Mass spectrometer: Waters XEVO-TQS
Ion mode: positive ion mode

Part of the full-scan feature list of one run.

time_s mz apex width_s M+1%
239 100.128 2.3e6 12 -
240 302.166 4.6e6 6 -
240 302.038 4.5e6 6 -
240 302.358 4.4e6 7 -
240 301.910 4.2e6 7 -
240 302.294 3.8e6 9 -
240 301.974 3.6e6 8 -
240 301.782 3.2e6 7 -
240 302.422 3.1e6 8 -
240 130.035 2.6e6 30 -
240 159.366 2.4e6 4 -
240 97.246 2.3e6 7 -
241 143.996 3.6e6 31 -
241 301.718 3.3e6 7 -
241 98.398 3.2e6 43 -
241 138.681 2.7e6 13 -
241 182.676 2.1e6 8 -
242 201.759 3.8e6 19 -
242 113.256 3.3e6 17 -
242 121.646 3.2e6 48 -
242 144.252 2.9e6 18 -
242 60.548 2.8e6 17 -
242 201.631 2.6e6 9 -
242 130.292 2.2e6 5 -
242 119.020 2.0e6 7 -
242 155.780 2.0e6 5 -
243 202.016 5.3e6 22 -
243 84.821 4.8e6 65 -
243 144.573 3.2e6 87 -
243 121.005 2.7e6 20 -
243 165.706 2.7e6 33 -
243 218.921 2.6e6 9 -
244 145.341 3.4e6 31 -
244 120.685 3.1e6 11 -
244 139.193 3.0e6 42 -
244 278.602 2.8e6 24 -
244 166.282 2.3e6 24 -
244 96.733 2.1e6 9 -
245 129.075 2.8e6 17 -
245 132.213 2.8e6 41 -
245 144.316 2.7e6 12 -
245 120.877 2.7e6 33 -
245 130.227 2.6e6 28 -
245 198.622 2.6e6 5 -
245 131.957 2.6e6 8 -
245 171.021 2.4e6 5 -
245 171.213 2.2e6 21 -
246 55.745 2.8e6 36 -
246 143.740 2.6e6 10 -
246 85.269 2.5e6 9 -
246 166.602 1.9e6 10 -
247 56.065 3.9e6 36 -
247 183.509 3.1e6 24 -
247 156.548 2.6e6 32 -
247 219.049 2.0e6 9 -
247 123.503 1.9e6 7 -
248 98.334 2.9e6 10 -
248 113.128 2.9e6 10 -
248 160.519 2.9e6 8 -
248 112.872 2.8e6 18 -
248 143.484 2.3e6 7 -
248 174.735 1.8e6 8 -
249 85.013 3.6e6 102 -
249 144.124 3.5e6 9 -
249 128.370 3.4e6 36 -
249 177.361 3.4e6 12 -
249 130.099 2.9e6 47 -
249 87.831 2.7e6 19 -
249 99.935 2.5e6 9 -
249 88.087 2.4e6 7 -
249 97.502 2.3e6 12 -
250 140.794 3.9e6 68 -
250 199.262 3.5e6 162 -
250 96.989 3.3e6 34 -
250 121.134 2.9e6 5 -
250 131.829 2.9e6 6 -
250 182.868 2.8e6 21 -
250 112.744 2.8e6 29 -
250 113.192 2.1e6 10 -
250 157.317 1.9e6 8 -
251 84.565 2.9e6 16 -
251 199.454 2.6e6 13 -
251 138.553 2.3e6 6 -
251 183.252 2.3e6 7 -
251 144.509 2.2e6 8 -
251 194.843 1.9e6 15 -
251 132.789 1.8e6 9 -
252 141.114 3.4e6 47 -
252 61.253 3.4e6 25 -
252 99.999 2.7e6 7 -
253 84.949 4.0e6 84 -
253 87.959 2.6e6 7 -
253 176.656 2.5e6 8 -
253 100.128 2.3e6 10 -
254 123.567 3.1e6 66 -
254 126.193 3.1e6 10 -
254 73.485 3.0e6 25 -
254 88.023 3.0e6 7 -
254 166.218 2.9e6 28 -
254 143.612 2.6e6 13 -
254 125.873 2.5e6 14 -
254 173.903 2.2e6 12 -
254 125.809 2.0e6 6 -
254 159.366 2.0e6 8 -
255 55.681 3.5e6 114 -
255 122.350 3.2e6 21 -
255 112.808 3.0e6 15 -
255 111.463 2.8e6 9 -
255 96.861 2.7e6 44 -
255 183.188 2.7e6 6 -
255 134.006 2.7e6 9 -
255 195.099 2.5e6 5 -
255 182.996 2.5e6 12 -
255 218.729 1.9e6 8 -
256 149.184 3.3e6 14 -
256 129.907 2.7e6 8 -
256 170.829 2.2e6 13 -
257 140.602 3.9e6 68 -
257 55.616 3.2e6 20 -
257 123.631 3.0e6 25 -
257 183.124 2.9e6 11 -
257 149.248 2.7e6 15 -
257 174.287 2.4e6 10 -
258 138.617 2.8e6 20 -
258 219.241 2.3e6 12 -
259 118.444 3.2e6 35 -
259 125.745 3.1e6 6 -
259 56.257 3.0e6 18 -
259 173.134 2.9e6 11 -
259 142.395 2.7e6 15 -
259 126.129 2.3e6 13 -
260 138.745 3.8e6 29 -
260 84.885 3.6e6 69 -
260 87.895 2.4e6 13 -
261 124.336 3.5e6 29 -
261 143.676 3.3e6 32 -
261 144.124 3.0e6 6 -
261 166.859 2.9e6 15 -
261 170.957 2.7e6 12 -
261 130.227 2.6e6 9 -
261 146.814 1.8e6 8 -
262 140.666 3.3e6 70 -
262 166.154 3.3e6 27 -
262 138.681 3.0e6 19 -
262 166.794 2.9e6 28 -
262 184.981 2.7e6 5 -
262 182.804 2.1e6 9 -
263 156.420 2.7e6 30 -
263 113.256 2.6e6 5 -
263 183.252 2.4e6 10 -
263 104.290 2.3e6 11 -
263 110.503 2.1e6 7 -
264 74.382 3.1e6 25 -
264 128.883 2.6e6 9 -
265 111.463 4.2e6 8 -
265 100.064 3.5e6 19 -
265 129.075 3.3e6 11 -
265 97.310 3.2e6 21 -
265 113.000 2.9e6 33 -
265 148.607 2.7e6 30 -
265 128.434 2.4e6 18 -
265 177.425 2.2e6 8 -
266 199.006 4.7e6 193 -
266 124.272 4.5e6 64 -
266 85.141 4.4e6 11 -
266 143.548 3.2e6 7 -
266 88.023 2.8e6 6 -
266 99.999 2.2e6 6 -
267 98.014 4.0e6 129 -
267 121.070 2.5e6 30 -
267 177.361 2.5e6 14 -
267 120.813 2.0e6 11 -
268 217.320 6.3e6 13 -
268 216.808 4.8e6 31 -
268 127.602 4.1e6 22 -
268 194.715 3.6e6 11 -
268 138.809 3.3e6 61 -
268 127.538 2.5e6 17 -
269 217.192 6.4e6 10 -
269 217.064 5.7e6 12 -
269 195.228 5.2e6 11 -
269 216.936 5.2e6 30 -
269 217.128 5.1e6 33 -
269 217.256 5.0e6 35 -
269 195.292 4.9e6 33 -
269 195.099 4.9e6 31 -
269 216.872 4.8e6 39 -
269 194.843 4.7e6 36 -
269 194.907 4.6e6 38 -
269 195.035 4.4e6 9 -
269 195.356 4.2e6 23 -
269 140.922 4.1e6 87 -
269 166.282 3.4e6 8 -
269 128.498 2.9e6 21 -
269 128.819 2.5e6 15 -
270 136.439 7.2e6 4 -
270 195.164 5.7e6 34 -
270 217.000 4.7e6 58 -
270 98.206 4.6e6 174 -
270 217.384 4.5e6 32 -
